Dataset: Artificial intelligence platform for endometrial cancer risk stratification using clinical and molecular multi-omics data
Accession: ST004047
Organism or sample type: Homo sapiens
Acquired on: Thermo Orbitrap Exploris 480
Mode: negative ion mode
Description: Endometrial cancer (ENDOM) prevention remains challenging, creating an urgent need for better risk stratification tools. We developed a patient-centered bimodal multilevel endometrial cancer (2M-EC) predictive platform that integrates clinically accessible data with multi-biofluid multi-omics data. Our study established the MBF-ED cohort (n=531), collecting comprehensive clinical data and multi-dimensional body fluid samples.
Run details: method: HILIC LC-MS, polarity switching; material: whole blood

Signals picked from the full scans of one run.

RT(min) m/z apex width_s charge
6.09 746.852 3.5e6 11 -
6.09 844.829 1.8e6 10 1
6.09 384.037 1.8e6 6 1
6.09 940.805 1.1e6 8 1
6.09 552.896 1.1e6 14 -
6.09 981.748 1.1e6 10 -
6.09 748.851 1.0e6 7 -
6.09 1011.768 8.3e5 7 -
6.09 436.906 8.0e5 10 -
6.09 1038.786 6.1e5 6 -
6.09 1109.743 5.5e5 4 -
6.09 537.914 4.6e5 8 -
6.09 1107.746 4.4e5 5 -
6.09 534.884 4.3e5 14 -
6.10 983.744 8.6e5 10 -
6.10 409.915 8.5e5 21 -
6.10 1082.714 7.6e5 13 1
6.10 918.246 5.9e5 5 1
6.10 339.961 5.3e5 7 -
6.10 871.780 5.0e5 6 -
6.10 817.813 4.6e5 6 -
6.10 834.778 4.6e5 8 1
6.10 287.064 4.4e5 7 -
6.11 717.836 1.5e6 8 1
6.11 677.902 1.3e6 7 -
6.11 145.062 9.0e5 7 -
6.11 519.884 7.9e5 8 -
6.11 378.924 6.9e5 5 -
6.11 108.013 6.9e5 8 -
6.11 408.935 6.7e5 5 -
6.11 635.891 4.5e5 7 -
6.12 381.972 7.5e6 8 1
6.12 215.044 6.3e6 7 1
6.12 715.838 3.3e6 8 -
6.12 481.947 2.2e6 8 1
6.12 283.995 2.1e6 8 1
6.12 535.915 1.5e6 7 -
6.12 913.790 1.3e6 7 1
6.12 480.952 1.2e6 8 -
6.12 228.028 1.0e6 9 -
6.12 410.998 8.8e5 7 -
6.12 605.869 8.1e5 19 -
6.12 843.830 6.7e5 14 -
6.12 912.794 5.2e5 7 -
6.12 506.910 4.2e5 6 -
6.13 245.055 6.3e6 7 1
6.13 130.051 2.7e6 6 -
6.13 212.981 2.2e6 5 -
6.13 310.958 2.0e6 6 -
6.13 87.009 1.6e6 5 -
6.13 508.975 1.0e6 6 1
6.13 421.907 9.2e5 9 -
6.13 633.892 8.9e5 7 -
6.13 869.782 6.5e5 7 -
6.13 606.952 6.3e5 7 -
6.13 132.947 5.3e5 13 -
6.13 145.014 4.7e5 6 -
6.14 182.970 2.7e6 5 -
6.14 280.947 1.8e6 5 -
6.14 257.066 1.3e6 4 -
6.14 254.055 9.8e5 5 -
6.14 88.044 5.7e5 4 -
6.14 771.805 4.5e5 7 -
6.14 323.930 4.4e5 7 -
6.14 538.986 4.2e5 4 -
6.16 127.051 5.2e6 7 -
6.16 130.062 4.9e6 3 -
6.16 225.029 1.8e6 8 1
6.16 253.984 9.2e5 8 -
6.16 112.052 8.2e5 14 -
6.16 168.018 6.9e5 7 -
6.16 747.853 6.8e5 15 -
6.16 717.924 5.0e5 7 -
6.16 857.835 4.9e5 7 -
6.17 607.936 1.1e6 8 -
6.17 461.950 5.2e5 7 -
6.17 420.983 4.8e5 6 -
6.18 284.066 1.0e6 7 -
6.18 449.938 5.9e5 9 -
6.18 759.858 4.5e5 7 -
6.19 74.025 6.2e6 3 -
6.19 275.065 5.8e6 6 1
6.19 509.959 2.1e6 9 1
6.19 411.982 1.9e6 9 1
6.19 187.109 1.1e6 8 -
6.19 363.972 9.4e5 7 -
6.19 326.017 5.3e5 7 -
6.19 547.915 5.2e5 9 -
6.19 559.926 4.2e5 7 -
6.20 130.062 5.5e6 5 1
6.20 228.039 4.5e6 7 1
6.20 287.076 2.0e6 6 -
6.20 423.994 1.6e6 7 1
6.20 265.995 1.4e6 7 -
6.20 521.971 1.2e6 8 1
6.20 351.961 1.1e6 10 -
6.20 757.859 9.0e5 6 -
6.20 619.948 8.7e5 7 -
6.20 705.913 7.1e5 8 -
6.20 314.005 6.4e5 8 -
6.20 855.836 4.9e5 7 -
6.20 953.813 4.4e5 5 -
6.21 659.882 4.7e5 7 -
6.22 74.025 5.1e6 7 -
6.22 296.901 1.3e6 35 -
6.22 112.052 1.0e6 10 -
6.22 546.824 7.9e5 17 -
6.23 101.036 4.6e5 6 -
6.27 114.980 1.0e6 35 -
6.27 322.020 4.4e5 6 -
6.28 282.086 4.9e5 7 -
6.29 119.017 9.7e5 4 -
6.29 246.039 6.0e5 17 -
6.29 271.070 5.5e5 5 -
6.30 294.903 5.4e6 35 -
6.32 146.082 1.6e6 9 1
6.32 172.073 9.2e5 8 -
6.33 154.062 6.7e6 4 -
6.33 119.017 1.6e6 4 -
6.33 221.031 1.4e6 5 -
6.33 220.119 1.3e6 9 -
6.33 236.957 7.8e5 7 -
6.33 73.030 7.3e5 5 -
6.34 350.870 9.2e5 14 -
6.34 879.894 6.3e5 7 1
6.34 308.099 5.9e5 7 1
6.35 201.125 1.3e6 7 -
6.35 603.846 6.3e5 7 -
6.35 701.822 5.5e5 7 -
6.35 201.029 5.3e5 3 -
6.37 172.002 2.9e6 7 1
6.37 231.039 1.5e6 4 -
6.37 187.013 1.3e6 3 -
6.37 407.891 6.2e5 8 -
6.37 202.012 5.1e5 4 -
6.38 132.067 6.2e5 7 -
6.39 134.047 1.3e6 6 -
6.39 179.056 1.1e6 10 -
6.39 115.004 6.6e5 7 -
6.40 164.039 2.6e6 6 -
6.40 341.109 5.5e5 9 -
6.41 165.041 3.9e6 8 1
6.41 185.057 3.0e6 5 1
6.41 135.030 2.5e6 9 1
6.41 182.032 2.2e6 8 1
6.41 223.013 2.1e6 5 -
6.41 159.078 1.4e6 6 1
6.41 224.079 1.0e6 5 -
6.41 139.026 7.8e5 7 -
6.41 418.967 6.7e5 5 -
6.41 280.104 6.5e5 6 -
6.41 177.041 4.5e5 7 -
6.41 239.044 4.5e5 5 -
6.42 141.067 7.8e6 5 1
6.42 165.005 4.2e6 4 1
6.42 241.023 2.2e6 5 1
6.42 240.038 1.6e6 5 1
6.42 349.031 9.7e5 5 -
6.42 320.990 8.8e5 5 -
6.42 129.019 8.0e5 7 -
6.42 159.030 5.8e5 5 -
6.42 105.019 4.9e5 9 -
6.42 271.052 4.3e5 11 -
6.43 131.035 1.4e6 4 -
6.43 277.994 9.7e5 5 -
6.43 468.985 5.8e5 8 -
6.43 375.971 4.9e5 5 -
6.43 103.004 4.8e5 13 -
6.44 252.952 1.9e6 5 -
6.44 236.861 1.0e6 13 -
6.44 252.893 7.7e5 15 -
6.44 154.975 7.4e5 5 -
6.44 334.839 4.2e5 11 -
6.45 103.040 1.4e6 39 -
6.47 99.009 2.8e6 6 -
6.48 302.076 8.0e5 5 -
6.48 339.000 6.5e5 4 -
6.49 280.995 4.0e6 7 1
6.49 145.055 1.0e6 2 -
6.49 476.949 8.4e5 5 1
6.49 336.961 7.0e5 7 -
6.49 320.930 6.9e5 8 -
6.49 438.993 6.9e5 5 -
6.49 465.020 5.0e5 7 -
6.49 245.037 4.6e5 7 -
6.49 238.984 4.2e5 7 -
6.50 378.972 1.5e6 7 1
6.50 113.036 1.4e6 3 -
6.50 404.999 1.3e6 7 -
6.50 367.043 8.3e5 7 -
6.50 341.016 4.6e5 6 -
6.50 574.926 4.2e5 5 -
6.51 128.035 6.4e6 7 1
6.51 109.041 1.3e6 4 -
6.51 146.060 1.2e6 7 1
6.51 185.016 9.1e5 8 -
6.52 131.046 6.5e6 9 1
6.52 243.039 6.2e6 7 1
6.52 311.075 2.1e6 5 1
6.52 315.071 1.9e6 6 1
